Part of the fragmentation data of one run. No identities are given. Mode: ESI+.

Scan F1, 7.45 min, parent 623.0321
287.9466 [78] 289.9503 [69] 331.9554 [109] 351.9576 [102] 353.9547 [82] 373.9657 [58] 393.9718 [239] 413.9783 [219] 415.9649 [109] 455.9817 [219] 457.9719 [82] 475.9969 [243] 477.9879 [414] 478.9740 [57] 540.0038 [992] 541.0163 [143] 558.0141 [338] 623.0328 [999].

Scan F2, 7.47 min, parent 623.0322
289.9384 [97] 290.9203 [62] 329.9603 [66] 331.9562 [151] 351.9592 [107] 393.9727 [255] 411.9856 [69] 413.9776 [174] 415.9740 [179] 455.9860 [153] 457.9831 [82] 475.9928 [207] 477.9912 [305] 478.9944 [87] 540.0031 [999] 541.0136 [133] 558.0196 [378] 623.0298 [885].

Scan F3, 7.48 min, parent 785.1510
184.0173 [43] 184.0729 [999] 185.0779 [84] 785.1497 [342].

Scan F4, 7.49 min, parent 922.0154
223.0627 [50] 301.1395 [46] 301.1746 [73] 301.2111 [274] 569.2224 [39] 919.4627 [42] 922.0158 [999].

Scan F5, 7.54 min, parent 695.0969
225.0630 [74] 301.2089 [137] 309.2840 [67] 436.2536 [49] 476.9558 [47] 693.1016 [54] 693.1548 [89] 695.0983 [999].

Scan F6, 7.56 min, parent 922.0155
146.9704 [48] 158.9636 [42] 162.0474 [47] 299.0651 [43] 448.8741 [48] 470.8210 [51] 494.3138 [46] 496.8142 [40] 538.7787 [46] 589.1463 [40] 789.9407 [45] 922.0155 [999].

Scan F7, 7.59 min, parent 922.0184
146.9951 [43] 167.0163 [43] 184.0754 [43] 327.2193 [43] 619.0943 [54] 919.1547 [41] 922.0071 [999].

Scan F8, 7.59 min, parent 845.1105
178.1667 [39] 184.0692 [146] 204.0837 [41] 225.0613 [35] 240.0945 [46] 327.2269 [71] 366.1353 [41] 375.2867 [43] 418.0303 [37] 418.9997 [38] 437.2075 [52] 485.3610 [35] 608.3578 [37] 704.0741 [49] 724.5336 [36] 845.1190 [999].

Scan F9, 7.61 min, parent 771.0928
167.0579 [46] 184.0746 [276] 185.0833 [59] 264.2497 [53] 327.2236 [159] 328.2421 [32] 381.3094 [32] 569.0455 [33] 668.9660 [49] 769.1207 [172] 771.0977 [999].

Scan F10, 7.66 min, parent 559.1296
223.0647 [9] 224.0648 [5] 225.0537 [13] 226.0427 [5] 227.0414 [11] 285.0078 [6] 287.0090 [8] 299.0591 [12] 300.0628 [6] 301.0596 [11] 356.0719 [6] 357.0651 [13] 358.0639 [6] 559.1289 [999].

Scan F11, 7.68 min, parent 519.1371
147.0644 [48] 149.0443 [126] 167.0551 [501] 168.0566 [84] 169.0549 [55] 225.0424 [101] 239.0921 [111] 281.0512 [156] 282.0532 [48] 283.0331 [106] 299.0598 [999] 300.0605 [258] 301.0562 [186] 344.9768 [256] 345.9758 [72] 346.9700 [59] 359.0217 [105] 415.0298 [49].

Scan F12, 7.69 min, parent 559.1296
223.0639 [11] 225.0432 [13] 226.0429 [5] 227.0392 [9] 287.0028 [7] 299.0610 [11] 300.0632 [7] 301.0565 [11] 357.0636 [12] 358.0683 [6] 559.1286 [999].

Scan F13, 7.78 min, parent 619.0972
289.9432 [63] 331.9501 [75] 351.9586 [108] 353.9509 [53] 373.9672 [52] 393.9737 [174] 395.9645 [45] 413.9763 [107] 415.9428 [62] 415.9786 [88] 455.9908 [171] 475.9972 [165] 477.9874 [361] 540.0046 [653] 540.9926 [52] 558.0195 [301] 559.1321 [48] 619.0968 [999].

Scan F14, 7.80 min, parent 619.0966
269.9429 [96] 287.9456 [65] 290.9244 [78] 291.9403 [64] 331.9519 [135] 333.9481 [72] 351.9583 [78] 393.9688 [260] 413.9720 [228] 415.9723 [196] 455.9852 [211] 475.9939 [210] 477.9914 [390] 478.9402 [80] 540.0030 [999] 541.0070 [75] 558.0175 [328] 619.0917 [718].

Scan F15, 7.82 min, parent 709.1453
158.9609 [62] 174.9501 [53] 184.0620 [108] 200.9386 [137] 220.9321 [75] 232.9188 [66] 437.1877 [57] 500.7880 [56] 709.1490 [999].

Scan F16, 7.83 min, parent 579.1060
147.0669 [125] 149.0437 [224] 167.0551 [999] 168.0547 [124] 169.0479 [62] 225.0442 [140] 226.0530 [66] 239.0941 [220] 299.0609 [210] 359.0269 [197] 360.0253 [71] 418.9971 [311] 419.9932 [64] 474.9924 [263] 475.9934 [132] 476.9906 [118] 478.0094 [75] 493.0125 [64].

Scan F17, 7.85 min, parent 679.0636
135.0020 [63] 175.1353 [29] 200.8936 [27] 200.9535 [168] 226.9515 [82] 336.9279 [25] 366.2521 [26] 536.9542 [32] 537.9372 [29] 560.2577 [32] 619.0560 [44] 619.1093 [43] 621.0659 [34] 622.0532 [30] 679.0678 [999].

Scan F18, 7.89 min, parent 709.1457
184.0763 [41] 200.9513 [20] 226.9523 [25] 264.2587 [19] 301.0804 [17] 310.8366 [17] 355.0668 [24] 368.2404 [19] 458.7984 [17] 609.3657 [19] 706.2281 [32] 707.2054 [67] 709.1487 [999].

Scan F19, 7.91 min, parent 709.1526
184.0757 [614] 216.9319 [547] 226.9602 [333] 242.9399 [485] 342.8835 [366] 350.9659 [481] 368.8684 [481] 375.8822 [338] 707.1696 [999].

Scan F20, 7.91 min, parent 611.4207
134.9966 [40] 144.0633 [76] 158.9670 [59] 200.9483 [182] 201.0721 [59] 201.9594 [46] 204.0869 [51] 221.0054 [45] 226.9559 [54] 243.1989 [37] 264.2688 [75] 278.2121 [41] 283.2468 [40] 296.2597 [38] 609.2906 [73] 609.3679 [350] 611.4276 [999].

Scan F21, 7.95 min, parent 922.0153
216.9214 [94] 226.9514 [80] 378.9064 [80] 436.1894 [54] 495.3278 [54] 582.8766 [59] 594.9493 [56] 677.9672 [57] 682.6407 [52] 792.5751 [54] 835.6567 [78] 917.7794 [52] 918.8908 [63] 919.0518 [166] 919.1261 [511] 920.0308 [86] 920.1265 [559] 922.0111 [999].

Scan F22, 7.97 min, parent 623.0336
289.9366 [97] 331.9524 [167] 351.9637 [122] 373.9536 [78] 393.9713 [364] 413.9721 [185] 415.9723 [134] 455.9897 [195] 475.9979 [273] 477.9905 [423] 478.9930 [79] 494.0015 [83] 540.0054 [979] 541.0022 [150] 558.0140 [326] 620.1065 [225] 621.0967 [442] 623.0317 [999].

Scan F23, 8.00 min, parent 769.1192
184.0729 [101] 200.9511 [40] 226.9551 [55] 309.3565 [42] 329.2014 [40] 329.2425 [196] 330.2487 [41] 341.2876 [43] 439.2270 [42] 484.2412 [38] 709.1551 [46] 766.1690 [46] 767.1278 [53] 767.1713 [41] 769.1202 [999].

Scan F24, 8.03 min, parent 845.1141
184.0755 [132] 367.2133 [35] 692.3973 [35] 843.0764 [69] 845.1158 [999].

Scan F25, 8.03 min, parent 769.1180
184.0697 [62] 226.9506 [74] 329.1857 [41] 329.2392 [247] 367.2627 [43] 663.0500 [38] 767.1157 [89] 767.1884 [64] 769.1126 [999].

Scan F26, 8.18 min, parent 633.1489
223.0625 [6] 225.0473 [5] 301.0594 [7] 356.0687 [6] 357.0651 [9] 633.1486 [999].

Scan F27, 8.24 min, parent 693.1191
135.0033 [27] 184.0735 [241] 200.9448 [38] 216.9018 [64] 216.9273 [164] 226.9528 [89] 294.9385 [29] 301.1449 [33] 352.9061 [61] 406.7893 [27] 419.0030 [27] 475.3015 [35] 633.1480 [175] 634.1351 [46] 634.1661 [49] 635.1198 [30] 693.1158 [999].

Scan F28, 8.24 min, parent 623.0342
289.9376 [72] 290.9346 [125] 291.9434 [125] 331.9539 [139] 351.9544 [100] 373.9550 [107] 393.9719 [223] 411.9903 [83] 413.9763 [174] 415.9723 [157] 455.9965 [175] 475.9962 [315] 477.9817 [452] 478.9910 [87] 540.0062 [999] 541.0092 [175] 558.0142 [436] 623.0289 [837].

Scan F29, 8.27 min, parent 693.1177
128.9600 [29] 158.9661 [61] 176.0652 [38] 182.8918 [27] 184.0731 [323] 200.9513 [62] 216.9267 [112] 225.0378 [29] 226.9505 [154] 294.9342 [29] 351.2347 [29] 360.2267 [32] 360.3219 [471] 424.7645 [31] 633.1461 [100] 634.1469 [32] 635.1464 [32] 693.1174 [999].

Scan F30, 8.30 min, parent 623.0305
287.9462 [94] 291.9402 [88] 331.9536 [133] 351.9528 [72] 373.9687 [67] 393.9073 [68] 393.9636 [194] 395.9622 [92] 413.9773 [106] 415.9583 [119] 455.9839 [106] 457.9906 [68] 475.9937 [246] 477.9924 [395] 540.0051 [999] 541.0136 [114] 558.0155 [274] 623.0284 [866].

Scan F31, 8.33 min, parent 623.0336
291.9321 [79] 309.9492 [71] 331.9587 [81] 333.9495 [98] 351.9581 [174] 352.9428 [82] 373.9721 [97] 393.9707 [252] 413.9841 [123] 415.9753 [111] 455.9850 [181] 475.9942 [267] 477.9880 [513] 478.9718 [95] 540.0100 [999] 541.0016 [129] 558.0140 [397] 623.0339 [955].

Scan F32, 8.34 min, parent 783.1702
104.1077 [21] 125.0028 [29] 146.9828 [20] 184.0731 [416] 185.0685 [22] 226.9466 [16] 310.9321 [29] 326.9147 [16] 355.0624 [19] 510.2743 [17] 599.4653 [16] 652.4731 [29] 653.4878 [16] 723.4280 [16] 779.2283 [22] 780.1879 [22] 781.2142 [86] 783.1678 [999].

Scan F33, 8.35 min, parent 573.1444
107.9648 [38] 140.0725 [44] 158.9729 [37] 174.9616 [34] 184.8922 [61] 200.9511 [63] 244.8157 [38] 346.7966 [39] 573.1449 [999].

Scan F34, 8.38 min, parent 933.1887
135.0023 [64] 167.0533 [146] 184.0755 [110] 200.9515 [99] 226.9386 [157] 226.9552 [189] 244.9825 [108] 389.9710 [61] 392.9226 [68] 456.8389 [71] 462.8821 [85] 493.9712 [67] 514.9037 [72] 524.8279 [70] 532.7649 [76] 764.5903 [65] 823.6487 [67] 933.1769 [999].

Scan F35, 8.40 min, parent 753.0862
135.9971 [45] 158.9668 [152] 184.0748 [75] 186.0732 [61] 200.9467 [80] 216.9172 [122] 218.9066 [95] 226.9510 [163] 232.9202 [51] 342.8867 [52] 343.2188 [50] 415.2749 [51] 446.9078 [41] 454.2943 [57] 478.8275 [47] 547.3014 [42] 751.0787 [64] 753.0851 [999].

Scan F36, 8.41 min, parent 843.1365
174.9561 [47] 184.0745 [206] 200.9492 [66] 216.9159 [38] 223.1320 [36] 226.9512 [147] 232.9126 [48] 299.0677 [34] 310.9151 [41] 362.9303 [34] 368.8833 [76] 378.9416 [47] 380.8685 [34] 404.8993 [38] 600.9033 [34] 839.1790 [40] 841.1785 [86] 843.1381 [999].

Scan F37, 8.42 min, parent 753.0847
184.0735 [76] 200.9550 [160] 202.9896 [44] 216.9225 [67] 218.9226 [52] 226.9477 [137] 242.8383 [42] 244.9708 [42] 253.1485 [36] 342.8568 [43] 352.8921 [66] 413.2698 [44] 420.8978 [40] 521.2150 [35] 749.5062 [39] 751.1294 [35] 753.0777 [999].

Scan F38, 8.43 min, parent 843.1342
146.9816 [36] 158.9693 [38] 174.9476 [32] 184.0769 [159] 200.9564 [160] 216.9259 [44] 218.9182 [46] 226.9520 [120] 302.9212 [39] 310.9347 [36] 368.8728 [42] 378.9150 [35] 504.8496 [31] 652.4866 [42] 840.2001 [45] 841.1385 [40] 841.1819 [50] 843.1390 [999].

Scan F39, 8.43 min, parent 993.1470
135.0029 [122] 158.9576 [131] 176.0721 [90] 200.9470 [165] 206.0471 [135] 216.9242 [169] 226.9500 [805] 239.0840 [85] 270.9493 [102] 378.8309 [101] 378.8864 [137] 446.9048 [198] 488.4293 [89] 534.9727 [126] 542.1464 [82] 666.8405 [81] 728.9265 [81] 993.1508 [999].

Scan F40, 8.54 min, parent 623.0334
158.9653 [81] 216.9248 [134] 289.9361 [80] 290.9284 [77] 291.9472 [101] 351.9645 [77] 353.9458 [82] 393.9589 [183] 413.9817 [218] 415.9650 [116] 455.9920 [232] 475.9901 [321] 477.9862 [374] 478.9928 [102] 540.0050 [999] 541.0159 [110] 558.0186 [334] 623.0289 [657].

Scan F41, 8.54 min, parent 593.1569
149.0484 [266] 167.0307 [182] 167.0565 [999] 168.0569 [401] 225.0406 [204] 239.0865 [644] 252.8780 [203] 285.0060 [380] 299.0642 [768] 300.0625 [348] 301.0591 [198] 344.9795 [342] 345.9665 [159] 355.0743 [231] 400.9960 [247] 418.9941 [864] 419.9923 [541] 420.9962 [280].

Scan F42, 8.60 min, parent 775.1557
184.0743 [81] 211.0206 [163] 285.0369 [696] 286.0344 [132] 359.0533 [126] 467.1005 [999] 468.1015 [426] 469.0995 [242] 541.1191 [636] 542.1206 [346] 543.1208 [184] 707.1671 [868] 708.1677 [595] 709.1685 [405] 710.1636 [135] 729.1496 [167] 730.1524 [93] 731.1486 [119].

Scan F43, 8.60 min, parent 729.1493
167.0571 [59] 211.0151 [172] 225.0410 [54] 285.0363 [368] 286.0287 [98] 287.0361 [72] 359.0575 [158] 467.0103 [81] 467.1006 [999] 468.0350 [63] 468.1024 [396] 469.1035 [289] 470.0932 [76] 541.0540 [97] 541.1143 [771] 542.1121 [373] 543.1137 [265] 729.1585 [53].

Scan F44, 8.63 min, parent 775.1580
184.0723 [247] 200.9505 [203] 211.0149 [134] 285.0372 [999] 286.0384 [206] 359.0517 [128] 467.1013 [804] 468.1002 [354] 469.0984 [226] 541.1210 [845] 542.1185 [328] 543.1257 [225] 707.1650 [894] 708.1685 [646] 709.1698 [536] 710.1620 [169] 729.1437 [130] 730.1524 [111].

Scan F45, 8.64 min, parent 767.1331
176.0593 [25] 200.9485 [18] 216.9191 [28] 226.9204 [20] 226.9508 [135] 232.9162 [31] 270.9850 [16] 294.9073 [22] 361.0192 [26] 494.2857 [17] 634.1248 [17] 707.0995 [33] 707.1672 [230] 708.1581 [115] 709.1523 [81] 710.1608 [48] 765.4797 [22] 767.1358 [999].

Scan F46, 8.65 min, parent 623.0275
158.9681 [141] 204.9758 [89] 216.9248 [91] 226.9526 [112] 289.9403 [99] 331.9531 [126] 351.9658 [129] 393.9751 [297] 413.9704 [115] 415.9713 [192] 455.9928 [217] 476.0008 [241] 477.9843 [464] 494.0124 [84] 540.0074 [999] 541.0126 [138] 558.0193 [271] 623.0310 [772].

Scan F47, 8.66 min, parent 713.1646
528.4642 [35] 709.1668 [205] 709.9974 [35] 710.0433 [60] 710.1655 [999] 711.0420 [71] 711.1671 [705] 713.1639 [107].

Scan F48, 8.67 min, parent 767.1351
158.9651 [38] 200.9509 [69] 216.9232 [24] 223.0634 [19] 226.8856 [23] 226.9474 [113] 368.8730 [23] 430.9191 [22] 633.1514 [20] 707.0752 [18] 707.1435 [57] 707.1819 [82] 708.0726 [26] 708.1595 [70] 709.1584 [71] 710.1279 [20] 710.1721 [22] 767.1361 [999].

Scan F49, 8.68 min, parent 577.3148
158.9668 [41] 167.0592 [30] 418.9882 [30] 476.2550 [40] 535.1757 [63] 535.2713 [999] 536.2690 [260] 537.2719 [71] 577.3135 [640].

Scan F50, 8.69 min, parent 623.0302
226.9536 [139] 267.9456 [94] 269.9271 [82] 291.9286 [82] 331.9540 [112] 351.9547 [111] 393.9767 [232] 413.9751 [160] 415.9747 [105] 455.9847 [169] 457.9813 [120] 475.9937 [225] 477.9810 [289] 539.9319 [113] 540.0068 [999] 541.0068 [179] 558.0143 [305] 623.0220 [591].

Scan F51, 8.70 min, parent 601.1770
134.9810 [10] 135.0002 [15] 147.0738 [10] 158.9681 [32] 190.9252 [15] 200.9530 [67] 223.0734 [11] 226.9532 [17] 284.9904 [9] 294.9525 [12] 299.0535 [13] 300.0620 [13] 301.0626 [27] 355.0122 [9] 387.1722 [9] 430.7991 [9] 599.4756 [9] 601.1777 [999].

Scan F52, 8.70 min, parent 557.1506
158.9606 [75] 200.9512 [57] 216.9254 [51] 218.9003 [35] 226.9470 [118] 235.1477 [21] 284.8362 [21] 287.0043 [22] 489.3949 [21] 557.1545 [999].

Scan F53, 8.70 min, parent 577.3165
216.9175 [35] 239.0947 [30] 252.8642 [34] 346.7931 [38] 463.2687 [39] 535.2682 [999] 536.1732 [35] 536.2703 [231] 537.2686 [82] 577.3105 [866].

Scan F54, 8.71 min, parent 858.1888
135.0052 [23] 184.0671 [40] 200.9541 [75] 207.0165 [28] 216.9241 [49] 226.9510 [119] 273.9861 [21] 294.9281 [29] 310.9299 [35] 316.8598 [24] 320.8700 [27] 336.9183 [28] 378.9194 [92] 380.9560 [34] 441.3060 [29] 446.9025 [36] 514.8678 [24] 858.1907 [999].

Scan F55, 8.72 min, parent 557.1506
148.9460 [27] 158.9648 [92] 158.9939 [24] 198.9334 [23] 200.9520 [26] 216.9183 [100] 217.9489 [22] 225.0414 [26] 226.9217 [31] 226.9499 [54] 227.0164 [22] 265.2151 [21] 285.0132 [47] 300.0788 [24] 557.1475 [999].

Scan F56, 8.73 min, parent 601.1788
149.0452 [19] 158.9649 [20] 182.8878 [19] 190.9255 [46] 200.9528 [270] 201.9586 [22] 216.9177 [30] 225.0728 [19] 226.9503 [35] 227.0089 [26] 263.8593 [19] 287.0187 [23] 299.0548 [24] 300.0635 [32] 300.9814 [24] 302.0832 [22] 357.0781 [38] 601.1761 [999].

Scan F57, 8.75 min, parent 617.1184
148.9406 [9] 158.9684 [12] 200.9537 [11] 216.9212 [35] 218.9142 [11] 225.0333 [10] 226.9513 [15] 299.0655 [13] 301.0549 [13] 302.8111 [10] 321.2824 [14] 346.1875 [8] 351.9522 [15] 352.8340 [9] 364.2871 [9] 510.2809 [10] 540.0046 [15] 617.1165 [999].

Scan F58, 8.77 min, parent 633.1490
158.9302 [58] 158.9634 [336] 184.8873 [60] 185.8887 [51] 200.9468 [126] 216.9234 [68] 226.9469 [485] 252.8753 [103] 300.9064 [51] 362.8440 [90] 631.3823 [48] 633.1513 [999].

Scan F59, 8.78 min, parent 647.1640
158.9739 [9] 184.8889 [10] 200.9537 [9] 216.9237 [19] 226.9552 [22] 237.0907 [8] 300.0575 [12] 301.0437 [9] 355.0543 [9] 356.0710 [12] 357.0544 [9] 358.0650 [16] 388.8511 [10] 444.2727 [8] 510.2834 [8] 511.2838 [12] 645.4788 [9] 647.1613 [999].

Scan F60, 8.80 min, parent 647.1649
109.0294 [28] 153.0180 [27] 158.9574 [46] 174.0552 [27] 174.9515 [56] 184.8879 [32] 190.9143 [39] 200.9536 [80] 216.9220 [67] 221.0846 [27] 226.9381 [42] 226.9651 [49] 237.0591 [27] 250.8758 [38] 322.9256 [26] 336.9202 [26] 510.2870 [45] 647.1629 [999].

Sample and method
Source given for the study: animalia
MS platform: maXis
Preparation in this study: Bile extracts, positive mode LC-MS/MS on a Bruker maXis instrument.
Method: positive mode LC-MS/MS, maXis
Material: bile
Dataset: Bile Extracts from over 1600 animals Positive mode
